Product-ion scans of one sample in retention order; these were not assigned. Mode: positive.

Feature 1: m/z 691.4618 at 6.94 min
```
691.4604 | 100
365.1354 | 7
337.1000 | 3
689.4078 | 3
365.0695 | 2
463.2467 | 2
366.1374 | 2
256.2296 | 2
195.0929 | 2
255.2207 | 1
235.1292 | 1
139.1066 | 1
347.2716 | 1
689.1790 | 1
```

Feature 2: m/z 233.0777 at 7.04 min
```
233.0778 | 100
233.0072 | 11
232.1121 | 7
233.1241 | 1
```

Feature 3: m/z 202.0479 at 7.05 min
```
202.0499 | 100
87.0294 | 11
188.1417 | 9
```

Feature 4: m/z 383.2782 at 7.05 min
```
98.9822 | 100
277.0405 | 100
97.0229 | 98
324.3177 | 89
161.1392 | 82
361.3703 | 79
381.1214 | 75
100.0734 | 71
327.3147 | 70
186.1106 | 46
345.2098 | 43
185.1583 | 39
313.9462 | 32
```

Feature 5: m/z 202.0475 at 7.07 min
```
202.0501 | 100
187.1220 | 13
146.0353 | 10
188.1395 | 9
182.0401 | 8
169.1225 | 8
183.1339 | 7
184.1271 | 4
```

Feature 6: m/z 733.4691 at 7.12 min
```
733.4672 | 100
730.5364 | 5
730.4998 | 5
171.1339 | 4
395.2313 | 4
731.3997 | 4
729.5118 | 3
731.5131 | 3
730.5956 | 2
417.2981 | 2
365.1269 | 2
589.3421 | 2
256.2093 | 1
383.1275 | 1
```

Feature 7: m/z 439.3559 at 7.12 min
```
123.1206 | 100
259.1695 | 89
109.1015 | 86
393.3585 | 78
205.1932 | 76
241.1931 | 75
191.1618 | 73
163.1479 | 55
203.1703 | 50
137.1194 | 48
179.1774 | 44
231.2063 | 40
249.1800 | 39
261.2011 | 39
```

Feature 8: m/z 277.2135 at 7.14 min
```
203.0850 | 100
140.0464 | 45
190.9577 | 42
153.1310 | 40
233.1273 | 39
255.1154 | 39
275.2726 | 33
93.0708 | 30
207.0589 | 27
157.0340 | 12
247.2332 | 12
```

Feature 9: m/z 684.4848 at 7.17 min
```
171.1353 | 100
337.1041 | 74
684.4865 | 34
353.2582 | 28
98.9851 | 26
351.2542 | 23
352.2710 | 16
335.2367 | 11
269.2413 | 11
172.1403 | 9
366.1284 | 8
338.0851 | 7
354.2634 | 7
351.1912 | 5
```

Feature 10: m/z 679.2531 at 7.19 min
```
365.1349 | 100
337.1038 | 51
366.1372 | 33
338.1038 | 9
351.2590 | 7
98.9840 | 5
677.4682 | 5
339.1055 | 4
367.1361 | 3
677.2544 | 2
211.1106 | 2
337.0209 | 2
365.0226 | 2
```

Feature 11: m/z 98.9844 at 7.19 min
```
98.9857 | 100
98.9699 | 31
99.0148 | 4
```

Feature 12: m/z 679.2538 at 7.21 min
```
365.1362 | 100
337.1012 | 36
366.1400 | 15
338.1118 | 8
365.0667 | 6
677.4822 | 6
367.1319 | 5
307.2581 | 5
351.2641 | 4
221.1464 | 2
283.2639 | 2
308.2646 | 2
```

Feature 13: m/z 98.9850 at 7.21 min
```
98.9831 | 100
96.0095 | 15
80.9695 | 4
```

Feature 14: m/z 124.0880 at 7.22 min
```
124.0875 | 100
124.0324 | 20
124.0528 | 9
```

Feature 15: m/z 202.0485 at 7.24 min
```
202.0457 | 100
162.0267 | 12
```

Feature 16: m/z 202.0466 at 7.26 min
```
202.0465 | 100
184.2062 | 11
87.0332 | 9
174.0578 | 7
```

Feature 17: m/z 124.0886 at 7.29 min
```
124.0858 | 100
```

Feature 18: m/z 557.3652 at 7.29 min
```
557.3647 | 100
554.3968 | 2
555.4009 | 2
538.4023 | 2
283.2645 | 1
413.2456 | 1
283.2395 | 1
421.2961 | 1
229.1446 | 1
249.1425 | 1
171.1384 | 1
87.0347 | 1
172.1404 | 1
555.1884 | 1
```

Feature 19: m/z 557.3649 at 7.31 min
```
557.3604 | 100
555.3360 | 4
256.2346 | 3
177.1133 | 2
249.0756 | 2
523.3450 | 2
91.0593 | 2
143.0981 | 2
409.3262 | 2
524.3247 | 2
554.3837 | 2
555.4058 | 2
460.1356 | 2
153.1282 | 2
```

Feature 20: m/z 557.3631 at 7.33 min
```
557.3591 | 100
255.2296 | 36
554.3881 | 16
138.1300 | 15
150.0646 | 13
267.1656 | 13
486.3055 | 13
539.3730 | 13
181.0803 | 13
242.1450 | 12
443.2005 | 11
485.3101 | 11
537.3937 | 11
227.1501 | 11
```

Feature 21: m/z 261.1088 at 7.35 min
```
245.2236 | 100
175.1535 | 75
245.2434 | 69
219.2119 | 64
109.0641 | 62
144.0922 | 61
148.1223 | 53
161.1179 | 45
135.1169 | 36
```

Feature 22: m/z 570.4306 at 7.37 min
```
570.4341 | 100
568.4045 | 6
567.3554 | 6
567.3875 | 5
255.2299 | 4
568.3271 | 4
568.4659 | 4
567.3148 | 3
235.0568 | 3
227.1904 | 3
261.1369 | 3
337.2520 | 3
228.0355 | 3
368.2992 | 3
```

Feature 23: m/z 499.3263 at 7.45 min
```
499.3217 | 100
85.1043 | 7
497.3583 | 6
105.0681 | 6
496.3203 | 6
170.1152 | 5
269.1383 | 5
481.3168 | 5
497.2799 | 5
171.1369 | 5
245.1290 | 5
244.1467 | 5
249.1004 | 5
293.2004 | 5
```

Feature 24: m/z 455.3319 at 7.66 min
```
455.3340 | 100
113.0987 | 3
270.3157 | 3
453.2509 | 3
393.2776 | 2
150.1031 | 2
396.2092 | 2
332.2558 | 2
407.2196 | 2
229.1835 | 2
259.1565 | 2
281.2069 | 2
171.1344 | 2
385.2339 | 2
```

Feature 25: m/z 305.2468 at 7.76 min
```
305.2475 | 100
289.1773 | 11
```

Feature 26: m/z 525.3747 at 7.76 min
```
525.3763 | 100
523.3623 | 89
523.2562 | 4
211.0808 | 4
365.1446 | 3
522.4038 | 2
463.3170 | 2
286.0475 | 2
169.1189 | 2
439.3287 | 2
205.1925 | 2
435.2170 | 2
523.1385 | 2
509.3723 | 2
```

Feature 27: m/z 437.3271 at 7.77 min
```
437.3239 | 100
435.2892 | 7
198.1351 | 6
250.1067 | 6
435.3527 | 6
263.1834 | 5
400.3369 | 5
197.1353 | 5
361.2503 | 5
248.1163 | 4
291.2375 | 4
310.2840 | 4
421.3514 | 4
186.1068 | 4
```

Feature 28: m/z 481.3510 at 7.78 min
```
481.3503 | 100
479.3423 | 17
478.3373 | 7
189.1133 | 7
421.3071 | 7
227.1964 | 6
171.0331 | 5
479.2467 | 5
171.1038 | 4
462.3265 | 4
139.0327 | 4
277.2029 | 4
296.3150 | 4
125.0644 | 4
```

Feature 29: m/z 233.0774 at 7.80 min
```
233.0769 | 100
232.9734 | 11
233.0173 | 6
```

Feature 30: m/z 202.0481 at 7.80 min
```
202.0459 | 100
87.0350 | 12
```

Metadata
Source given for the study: environmental samples
MS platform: maXis
Setting: temperate forest facility
Method: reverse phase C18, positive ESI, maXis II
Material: soil swab near human cadaver
Treatment: cadaver decomposition
Title: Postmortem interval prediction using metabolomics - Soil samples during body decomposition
